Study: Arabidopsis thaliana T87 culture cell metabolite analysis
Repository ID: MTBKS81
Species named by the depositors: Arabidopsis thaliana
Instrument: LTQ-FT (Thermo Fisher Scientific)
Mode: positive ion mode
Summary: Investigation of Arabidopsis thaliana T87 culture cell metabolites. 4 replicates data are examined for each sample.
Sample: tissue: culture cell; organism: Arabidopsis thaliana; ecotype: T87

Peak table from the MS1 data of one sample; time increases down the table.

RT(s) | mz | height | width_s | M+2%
1380 | 1170.664 | 2.3e4 | 6 | -
1380 | 373.113 | 1.5e4 | 8 | -
1381 | 1182.457 | 2.7e4 | 6 | -
1381 | 1009.020 | 2.3e4 | 11 | -
1381 | 1170.807 | 2.2e4 | 6 | -
1381 | 1008.854 | 1.5e4 | 11 | -
1382 | 1182.239 | 2.7e4 | 4 | -
1382 | 390.140 | 1.4e4 | 8 | -
1383 | 1207.826 | 4.5e4 | 11 | -
1383 | 1182.528 | 2.1e4 | 8 | -
1383 | 1182.316 | 1.8e4 | 4 | -
1384 | 1208.254 | 3.8e4 | 11 | -
1384 | 1056.970 | 3.6e4 | 16 | -
1384 | 819.031 | 3.5e4 | 7 | -
1384 | 402.191 | 3.1e4 | 7 | -
1384 | 1103.624 | 3.0e4 | 11 | -
1384 | 1034.774 | 2.4e4 | 6 | -
1384 | 1034.836 | 2.4e4 | 11 | -
1384 | 540.232 | 2.2e4 | 7 | -
1384 | 1034.648 | 2.1e4 | 15 | -
1384 | 1207.541 | 2.0e4 | 8 | -
1384 | 818.755 | 2.0e4 | 6 | -
1384 | 1045.428 | 1.8e4 | 5 | -
1384 | 270.123 | 1.3e4 | 8 | -
1385 | 819.304 | 3.8e4 | 12 | -
1385 | 819.122 | 3.5e4 | 4 | -
1385 | 939.753 | 3.3e4 | 6 | -
1385 | 1067.411 | 2.3e4 | 6 | -
1385 | 939.641 | 2.2e4 | 16 | -
1385 | 1034.712 | 1.8e4 | 11 | -
1385 | 568.277 | 1.3e4 | 8 | -
1385 | 523.218 | 1.1e4 | 7 | -
1386 | 1125.915 | 5.0e4 | 9 | -
1386 | 1057.220 | 4.6e4 | 7 | -
1386 | 1207.968 | 3.4e4 | 7 | -
1386 | 1208.399 | 3.2e4 | 16 | -
1386 | 750.778 | 3.1e4 | 6 | -
1386 | 1062.455 | 2.3e4 | 6 | -
1386 | 1056.845 | 2.2e4 | 10 | -
1386 | 1207.682 | 2.1e4 | 12 | -
1386 | 1103.822 | 2.0e4 | 9 | -
1386 | 864.874 | 1.6e4 | 7 | -
1386 | 750.946 | 3.6e4 | 12 | -
1386 | 818.939 | 3.2e4 | 4 | -
1386 | 874.372 | 2.4e4 | 7 | -
1386 | 1103.491 | 2.0e4 | 6 | -
1386 | 879.324 | 1.5e4 | 5 | -
1386 | 1057.720 | 1.4e4 | 10 | -
1387 | 1057.092 | 5.2e4 | 4 | -
1387 | 900.934 | 4.5e4 | 12 | -
1387 | 1208.112 | 4.4e4 | 18 | -
1387 | 751.029 | 3.3e4 | 5 | -
1387 | 1057.471 | 2.8e4 | 10 | -
1387 | 1255.847 | 2.3e4 | 3 | -
1387 | 1000.698 | 2.1e4 | 12 | -
1388 | 520.182 | 5.1e4 | 12 | -
1388 | 819.212 | 3.5e4 | 8 | -
1388 | 939.430 | 3.0e4 | 9 | -
1388 | 1057.347 | 2.9e4 | 16 | -
1388 | 266.232 | 2.7e4 | 24 | -
1388 | 295.267 | 2.5e4 | 17 | -
1388 | 357.116 | 2.5e4 | 11 | -
1388 | 686.288 | 2.1e4 | 5 | -
1388 | 1103.559 | 1.6e4 | 7 | -
1389 | 921.418 | 3.8e4 | 6 | -
1389 | 900.732 | 3.3e4 | 7 | -
1389 | 1286.476 | 2.8e4 | 10 | -
1389 | 900.631 | 2.6e4 | 17 | -
1389 | 218.102 | 1.8e4 | 5 | -
1389 | 352.155 | 1.3e4 | 9 | -
1390 | 750.612 | 3.1e4 | 9 | -
1390 | 939.181 | 2.9e4 | 9 | -
1390 | 1000.479 | 2.5e4 | 5 | -
1390 | 1286.188 | 2.3e4 | 10 | -
1390 | 939.863 | 2.3e4 | 13 | -
1390 | 1255.698 | 1.3e4 | 5 | -
1391 | 1125.790 | 3.9e4 | 5 | -
1391 | 750.862 | 3.4e4 | 11 | -
1391 | 925.175 | 2.8e4 | 8 | -
1391 | 1125.541 | 2.3e4 | 9 | -
1391 | 921.170 | 2.1e4 | 6 | -
1391 | 1228.564 | 2.0e4 | 4 | -
1391 | 1000.590 | 1.6e4 | 7 | -
1391 | 520.171 | 7.3e3 | 5 | -
1392 | 924.925 | 2.7e4 | 7 | -
1392 | 901.032 | 2.2e4 | 9 | -
1392 | 750.695 | 2.2e4 | 10 | -
1392 | 818.849 | 2.2e4 | 9 | -
1393 | 542.245 | 2.0e4 | 7 | -
1393 | 1286.330 | 2.0e4 | 9 | -
1393 | 1286.762 | 2.0e4 | 13 | -
1393 | 938.929 | 1.1e4 | 6 | -
1394 | 1125.664 | 2.9e4 | 12 | -
1394 | 986.368 | 2.0e4 | 10 | -
1397 | 252.216 | 2.0e4 | 6 | -
1397 | 457.180 | 1.1e4 | 6 | -
1398 | 218.102 | 4.9e4 | 13 | -
1400 | 218.103 | 2.0e4 | 6 | -
1400 | 295.267 | 1.6e4 | 7 | -
1402 | 352.161 | 4.2e4 | 8 | -
